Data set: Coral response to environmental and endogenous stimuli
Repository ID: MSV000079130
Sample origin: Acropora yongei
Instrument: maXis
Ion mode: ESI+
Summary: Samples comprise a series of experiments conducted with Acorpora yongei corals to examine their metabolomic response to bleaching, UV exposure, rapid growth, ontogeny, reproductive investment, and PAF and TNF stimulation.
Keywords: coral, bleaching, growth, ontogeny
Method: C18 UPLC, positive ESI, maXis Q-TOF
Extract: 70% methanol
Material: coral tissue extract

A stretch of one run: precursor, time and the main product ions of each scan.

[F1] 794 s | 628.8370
288.9236 100
226.9536 39
220.9373 38
158.9649 26
358.4346 15
128.9544 13
554.8776 13
416.8633 13
238.9465 12
458.8604 12
578.8280 12
622.8415 12
310.8915 11
415.0520 10

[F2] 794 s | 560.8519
288.9235 100
220.9385 49
158.9667 47
226.9517 31
350.9001 24
185.7919 20
423.8845 17
386.8780 17
437.1474 17
444.8413 17
221.9525 15
329.8578 15
140.9646 15
200.9575 15

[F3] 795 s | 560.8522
288.9253 100
220.9369 77
226.9466 40
305.1773 25
221.9377 22
290.9504 21
290.9267 21
422.8419 20
424.7168 19
463.7804 18
352.9436 18
392.8943 17
462.8294 17
376.9143 17

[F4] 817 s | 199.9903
158.9682 100
140.9601 72
176.9802 48
122.9513 38
174.9783 35
120.9531 35
138.9510 31
138.9660 31
142.9562 29
113.9676 20
134.9473 19
133.0703 19
150.9563 19
96.9383 18

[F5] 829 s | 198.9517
156.9618 100
174.9739 50
158.9691 50
140.9588 43
176.9816 42
138.9557 37
122.9491 36
134.9427 31
150.9522 26
116.9303 23
168.9649 21
89.9397 17
96.9352 15
150.9752 15
